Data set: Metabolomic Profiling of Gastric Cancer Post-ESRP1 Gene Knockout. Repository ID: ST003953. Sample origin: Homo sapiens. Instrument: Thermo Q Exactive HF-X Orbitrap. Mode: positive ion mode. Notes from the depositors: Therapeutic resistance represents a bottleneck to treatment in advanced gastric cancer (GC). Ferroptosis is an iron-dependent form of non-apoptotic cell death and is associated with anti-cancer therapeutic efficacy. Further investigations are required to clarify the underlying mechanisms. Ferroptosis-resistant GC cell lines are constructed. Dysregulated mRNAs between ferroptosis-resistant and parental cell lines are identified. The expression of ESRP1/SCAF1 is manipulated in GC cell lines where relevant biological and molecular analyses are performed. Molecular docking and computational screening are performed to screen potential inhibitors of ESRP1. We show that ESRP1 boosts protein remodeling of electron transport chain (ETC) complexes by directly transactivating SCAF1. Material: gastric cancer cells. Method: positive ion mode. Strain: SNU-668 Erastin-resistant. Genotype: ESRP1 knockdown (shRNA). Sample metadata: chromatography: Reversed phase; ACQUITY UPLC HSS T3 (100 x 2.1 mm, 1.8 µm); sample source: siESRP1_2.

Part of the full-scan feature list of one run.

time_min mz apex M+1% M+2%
7.49 115.0949 1.1e6 - -
7.49 89.0713 9.5e5 - -
7.49 171.1490 8.8e5 - -
7.49 150.0266 7.8e5 - -
7.50 103.1120 9.3e6 - -
7.50 83.0860 6.6e6 - -
7.50 455.3204 4.1e6 - -
7.50 83.0608 4.0e6 - -
7.50 746.5685 3.7e6 51 -
7.50 772.5846 3.0e6 60 -
7.50 398.2810 2.8e6 - -
7.50 226.2164 2.6e6 - -
7.50 228.2320 2.4e6 - -
7.50 114.0736 1.9e6 - -
7.50 79.0759 1.7e6 - -
7.50 300.2776 1.4e6 - -
7.50 209.0806 1.2e6 - -
7.50 167.1541 1.0e6 - -
7.51 83.0378 7.5e6 - -
7.51 766.5948 2.7e6 - -
7.51 768.5937 2.2e6 - -
7.51 183.0802 1.3e6 - -
7.52 303.1649 2.9e6 - -
7.52 282.1947 1.9e6 - -
7.52 621.4977 7.0e6 49 48
7.52 397.7802 2.4e6 - -
7.52 648.5146 1.4e6 - -
7.53 408.2698 1.1e7 21 -
7.53 427.3013 4.5e6 - -
7.53 365.2279 4.4e6 - -
7.53 619.4811 3.7e6 51 -
7.53 443.3060 2.5e6 - -
7.53 401.2584 2.4e6 - -
7.53 456.3076 2.2e6 - -
7.53 245.1231 1.6e6 - -
7.54 74.0326 1.2e7 - -
7.54 214.1674 1.0e7 - -
7.54 391.2802 6.4e6 - -
7.54 266.2035 5.2e6 45 -
7.54 399.2605 4.5e6 - -
7.54 161.0410 4.2e6 - -
7.54 384.7722 3.2e6 - -
7.54 390.7719 3.2e6 - -
7.54 203.1608 2.9e6 - -
7.54 243.0824 1.6e6 - -
7.55 271.9768 1.2e7 - -
7.55 261.9477 9.9e6 - -
7.55 263.9448 8.8e6 - -
7.55 273.9741 6.2e6 - -
7.55 410.3108 5.9e6 31 -
7.55 310.0383 5.6e6 - -
7.55 194.6530 5.4e6 - -
7.55 281.9798 5.4e6 - -
7.55 205.0666 5.3e6 - -
7.55 300.0095 4.9e6 - -
7.55 398.2664 4.5e6 - -
7.55 284.9729 4.4e6 - -
7.55 302.0066 3.9e6 - -
7.55 221.0715 3.2e6 - -
7.55 322.0051 3.0e6 - -
7.55 460.3394 2.9e6 - -
7.55 415.2927 2.9e6 - -
7.55 119.0113 2.9e6 - -
7.55 259.9513 2.8e6 - -
7.55 305.0149 2.7e6 - -
7.55 343.0332 2.7e6 - -
7.55 378.2481 1.7e6 - -
7.56 236.9260 1.3e7 - -
7.56 294.9862 1.3e7 - -
7.56 205.0584 1.2e7 - -
7.56 282.9757 1.1e7 - -
7.56 239.1255 1.1e7 - -
7.56 234.9289 1.0e7 - -
7.56 438.9963 9.8e6 - -
7.56 247.1135 8.9e6 - -
7.56 169.0256 8.0e6 - -
7.56 246.0225 7.4e6 - -
7.56 186.0358 7.2e6 - -
7.56 367.2437 7.0e6 - -
7.56 202.6595 6.0e6 - -
7.56 272.9906 5.4e6 - -
7.56 163.0349 5.3e6 - -
7.56 224.0892 5.3e6 - -
7.56 351.2558 5.1e6 - -
7.56 204.0644 4.8e6 - -
7.56 176.0322 4.6e6 - -
7.56 126.9989 4.5e6 - -
7.56 221.9417 4.2e6 - -
7.56 446.1732 4.1e6 - -
7.56 283.9769 4.0e6 - -
7.56 207.9260 3.4e6 - -
7.56 312.0354 3.4e6 - -
7.56 326.0430 3.3e6 - -
7.56 145.0094 3.2e6 - -
7.56 333.0481 3.0e6 - -
7.56 361.9056 3.0e6 - -
7.56 185.0340 2.9e6 - -
7.56 264.9652 2.9e6 - -
7.56 276.9849 2.9e6 - -
7.56 324.0023 2.8e6 - -
7.56 400.0019 2.7e6 - -
7.56 240.9726 2.6e6 - -
7.56 273.9670 2.5e6 - -
7.56 319.0128 2.5e6 - -
7.56 252.9394 2.4e6 - -
7.56 496.2020 2.4e6 - -
7.56 211.0494 2.4e6 - -
7.56 280.9786 1.4e7 - -
7.56 417.9684 1.1e7 - -
7.56 144.0042 9.9e6 - -
7.56 219.0744 9.0e6 - -
7.56 203.9312 7.5e6 - -
7.56 398.9367 7.4e6 38 -
7.56 186.0275 6.7e6 - -
7.56 379.2353 6.0e6 32 -
7.56 205.9285 5.9e6 - -
7.56 418.9697 5.8e6 - -
7.56 277.9524 5.1e6 - -
7.56 441.3075 5.1e6 - -
7.56 200.0430 4.7e6 - -
7.56 222.9624 4.7e6 - -
7.56 444.1758 4.2e6 - -
7.56 335.0451 4.2e6 - -
7.56 248.0198 4.0e6 - -
7.56 224.9598 3.9e6 - -
7.56 218.0790 3.9e6 - -
7.56 404.9291 3.8e6 - -
7.56 230.0803 3.6e6 - -
7.56 377.7644 3.0e6 - -
7.56 228.9890 2.9e6 - -
7.56 341.0359 2.9e6 - -
7.56 401.9995 2.8e6 - -
7.56 307.0121 2.7e6 - -
7.56 444.1577 2.7e6 - -
7.56 386.9710 2.5e6 - -
7.56 381.9031 2.3e6 - -
7.56 218.0606 2.2e6 - -
7.56 358.2352 2.1e6 - -
7.57 440.9937 7.9e6 45 40
7.57 436.9991 7.0e6 46 -
7.57 164.0319 6.9e6 - -
7.57 269.9801 6.4e6 - -
7.57 241.1226 5.8e6 - -
7.57 197.0787 4.9e6 - -
7.57 377.9187 4.8e6 - -
7.57 216.0634 3.8e6 - -
7.57 429.9945 3.2e6 - -
7.57 383.9006 2.7e6 - -
7.57 357.9110 2.5e6 - -
7.57 238.1053 2.5e6 - -
7.57 504.2330 2.3e6 - -
7.57 281.9984 2.3e6 - -
7.57 84.0672 2.1e6 - -
7.58 314.0171 1.2e7 - -
7.58 101.9773 1.0e7 - -
7.58 170.0230 9.8e6 - -
7.58 318.0113 8.2e6 - -
7.58 238.9232 6.7e6 - -
7.58 274.9875 6.2e6 - -
7.58 422.9641 6.1e6 - -
7.58 439.9979 5.6e6 - -
7.58 179.0485 5.4e6 - -
7.58 100.9811 4.8e6 - -
7.58 223.9388 4.3e6 - -
7.58 359.9083 4.0e6 - -
7.58 207.6699 3.7e6 - -
7.58 295.9875 3.3e6 - -
7.58 235.9300 3.0e6 - -
7.58 199.0481 3.0e6 - -
7.58 379.9167 2.9e6 - -
7.59 194.1557 1.3e7 - -
7.59 145.0010 1.2e7 - -
7.59 181.0654 6.6e6 - -
7.59 119.9878 5.7e6 - -
7.59 226.9916 4.6e6 - -
7.59 340.8771 4.5e6 - -
7.59 369.9370 4.4e6 - -
7.59 367.9396 4.2e6 - -
7.59 324.0458 4.0e6 - -
7.59 272.9775 3.7e6 - -
7.59 173.1412 3.5e6 - -
7.59 75.0328 3.2e6 - -
7.59 283.9961 3.1e6 - -
7.59 94.0414 6.2e6 - -
7.59 214.6689 4.5e6 - -
7.59 194.0592 4.0e6 - -
7.59 262.9681 2.7e6 - -
7.59 371.9342 2.7e6 - -
7.59 158.0217 2.5e6 - -
7.60 104.0609 1.4e7 - -
7.60 231.9704 1.3e7 26 67
7.60 301.0361 8.4e6 - -
7.60 192.6465 6.9e6 - -
7.60 232.9911 6.4e6 - -
7.60 297.0426 6.1e6 - -
7.60 244.1755 4.5e6 - -
7.60 252.9987 3.7e6 - -
7.60 214.9610 3.1e6 - -
7.60 172.9342 2.6e6 - -
7.60 206.1136 2.5e6 - -
7.60 200.0822 2.1e6 - -
7.61 198.0847 1.3e7 - -
7.61 213.0900 1.2e7 - -
7.61 258.9811 1.2e7 - -
7.61 94.0620 1.0e7 - -
7.61 213.9599 1.0e7 - -
7.61 94.0419 8.4e6 - -
7.61 71.0296 7.8e6 - -
7.61 282.0053 6.4e6 - -
7.61 215.9575 6.4e6 - -
7.61 251.0014 5.3e6 - -
7.61 349.9735 5.2e6 - -
7.61 114.5585 5.1e6 - -
7.61 351.9710 4.8e6 - -
7.61 92.0430 4.6e6 - -
7.61 94.0504 4.1e6 - -
7.61 186.1156 3.1e6 - -
7.61 320.0671 2.9e6 - -
7.61 377.9686 2.7e6 - -
7.62 190.0976 1.2e7 17 -
7.62 184.0984 1.0e7 - -
7.62 101.0450 9.5e6 - -
7.62 179.0539 6.6e6 - -
7.62 182.1025 6.6e6 - -
7.62 318.9763 6.2e6 - -
7.62 113.0762 5.7e6 - -
7.62 140.5259 4.7e6 - -
7.62 234.9885 4.2e6 - -
7.62 92.0443 3.6e6 - -
7.62 203.1698 3.4e6 - -
7.62 175.0688 3.1e6 - -
7.62 379.9656 3.0e6 - -
7.62 319.9772 2.9e6 - -
7.62 317.9554 2.7e6 - -
7.62 124.0739 2.3e6 - -
7.63 91.0452 1.1e7 - -
7.63 256.0511 9.3e6 - -
7.63 301.9421 9.2e6 - -
7.63 119.0554 8.0e6 - -
7.63 415.9228 7.4e6 39 -
7.63 97.0012 7.0e6 - -
7.63 157.0708 6.5e6 - -
7.63 104.0494 6.1e6 - -
7.63 300.9461 5.7e6 - -
7.63 209.0255 5.3e6 - -
7.63 149.0477 4.9e6 - -
7.63 433.9573 4.1e6 - -
7.63 403.8960 4.0e6 - -
7.63 141.0590 3.9e6 - -
7.63 337.9687 3.9e6 - -
7.63 282.0304 3.8e6 - -
7.63 165.0507 3.8e6 - -
7.63 177.0970 3.7e6 - -
7.63 387.9978 3.7e6 - -
7.63 184.0817 3.3e6 - -
7.63 258.9190 3.0e6 - -
7.63 257.0521 2.9e6 - -
7.63 422.9275 2.8e6 - -
7.63 161.5494 2.7e6 - -
7.63 93.0517 2.2e6 - -
7.63 382.9279 2.1e6 - -
7.63 182.9628 1.4e7 23 33
7.63 423.9538 1.3e7 - -
7.63 299.9450 1.3e7 - -
7.63 92.0530 1.1e7 - -
7.63 99.0294 1.1e7 - -
7.63 218.9833 1.1e7 22 30
7.63 288.0405 9.7e6 - -
7.63 329.0047 9.2e6 - -
7.63 221.1595 9.0e6 - -
7.63 160.5506 8.5e6 28 -
7.63 84.0380 8.3e6 - -
7.63 200.9728 8.1e6 - -
7.63 413.9253 7.9e6 - -
7.63 130.5220 7.9e6 - -
7.63 207.1074 7.9e6 - -
7.63 187.0813 7.3e6 - -
7.63 442.9850 7.3e6 - -
7.63 158.0660 7.2e6 - -
7.63 269.0103 6.9e6 - -
7.63 117.0398 6.9e6 - -
7.63 92.5416 6.8e6 - -
7.63 425.9520 6.7e6 - -
7.63 424.9551 6.5e6 - -
7.63 139.0281 6.5e6 - -
7.63 217.1156 6.4e6 - -
7.63 249.1543 5.9e6 - -
7.63 268.9475 5.8e6 - -
7.63 130.0406 5.3e6 - -
7.63 360.0024 5.0e6 - -
7.63 112.5660 5.0e6 - -
7.63 240.9527 4.9e6 - -
7.63 432.9562 4.8e6 - -
7.63 181.0306 4.8e6 - -
7.63 228.0564 4.7e6 - -
7.63 320.9735 4.4e6 - -
7.63 115.0116 4.4e6 - -
7.63 444.9827 4.4e6 - -
7.63 443.9858 4.3e6 - -
7.63 200.0616 4.2e6 - -
7.63 151.5357 4.2e6 - -
7.63 100.0503 4.2e6 - -
7.63 330.0058 4.1e6 - -
7.63 95.5427 3.9e6 - -
7.63 331.0024 3.8e6 - -
7.63 377.1931 3.5e6 - -
7.63 435.2347 3.4e6 - -
7.63 89.5453 3.3e6 - -
7.63 125.5299 3.3e6 - -
7.63 239.0177 3.1e6 - -
7.63 370.0313 3.1e6 - -
7.63 113.1075 3.0e6 - -
7.63 124.0374 2.9e6 - -
7.63 361.9999 2.7e6 - -
7.63 356.9997 2.6e6 - -
7.63 203.1491 2.0e6 - -
7.64 104.0626 1.4e7 - -
7.64 181.0820 9.8e6 - -
7.64 141.0562 9.1e6 - -
7.64 237.0203 8.9e6 - -
7.64 311.9711 6.6e6 - -
7.64 434.9542 6.3e6 44 -
7.64 179.1126 6.0e6 - -
7.64 225.1445 5.9e6 - -
7.64 310.9749 5.5e6 - -
7.64 186.0610 5.2e6 - -
7.64 414.9261 5.0e6 - -
7.64 176.0892 4.4e6 - -
7.64 148.0508 4.0e6 - -
7.64 505.2595 3.5e6 - -
7.64 73.0284 3.5e6 - -
7.64 395.9592 3.5e6 - -
7.64 462.2180 3.2e6 - -
7.64 226.9871 3.1e6 - -
7.64 307.0716 2.9e6 - -
7.64 105.0613 2.8e6 - -
7.64 92.0445 1.7e6 - -
7.65 219.1438 4.7e6 - -
7.65 405.8939 4.3e6 - -
7.65 258.0484 3.3e6 - -
7.65 524.2912 3.2e6 - -
7.65 398.0258 2.9e6 - -
7.65 327.9846 2.7e6 - -
7.65 202.9703 2.7e6 - -
7.65 245.1355 2.3e6 - -
7.65 256.9902 2.1e6 - -
7.66 348.2377 6.2e6 - -
7.66 172.1332 5.9e6 - -
7.66 149.0426 4.6e6 - -
7.66 414.3053 3.7e6 - -
7.66 144.0041 2.6e6 - -
7.66 392.2824 2.5e6 - -
7.66 406.8946 2.1e6 - -
7.66 73.5437 2.0e6 - -
7.66 102.5530 1.3e7 - -
7.66 141.9833 3.5e6 - -
7.66 356.2637 2.8e6 - -
7.66 424.9244 2.7e6 - -
7.66 415.2107 2.7e6 - -
7.66 111.5221 2.5e6 - -
7.66 223.0931 1.8e6 - -
7.66 332.9400 1.5e6 - -
7.67 184.9853 9.1e6 - -
7.67 186.9808 4.3e6 - -
7.67 281.2662 2.5e6 - -
7.67 90.5074 2.4e6 - -
7.67 176.9528 2.3e6 - -
7.67 145.0721 2.3e6 - -
7.67 142.0098 2.1e6 - -
7.67 215.9830 1.9e6 - -
7.67 280.9926 1.8e6 - -
7.67 204.0614 1.8e6 - -
7.67 369.0047 1.7e6 - -
7.68 139.9877 1.1e7 - -
7.68 112.0181 7.5e6 - -
7.68 174.9567 6.9e6 - -
7.68 140.9956 3.7e6 - -
7.68 145.0171 3.6e6 - -
7.68 99.5125 3.5e6 - -
7.68 111.5495 3.3e6 - -
7.68 193.1478 2.6e6 - -
7.68 150.1124 2.2e6 - -
7.68 106.0380 2.0e6 - -
7.68 258.9883 1.5e6 - -
7.69 151.0438 4.5e6 - -
7.69 97.9917 4.3e6 - -
7.69 139.0178 3.3e6 - -
7.69 302.0378 2.5e6 - -
7.69 197.0370 2.0e6 - -
7.69 289.9947 2.0e6 - -
7.69 338.2088 1.7e6 - -
7.69 284.2941 1.6e6 - -
7.69 340.2245 1.6e6 - -
7.69 111.0394 3.8e6 - -
7.69 310.3098 3.1e6 - -
7.69 247.9557 2.9e6 - -
7.69 239.9663 2.6e6 - -
7.69 74.5344 1.9e6 - -
7.69 179.0488 1.6e6 - -
7.70 186.0436 9.5e6 - -
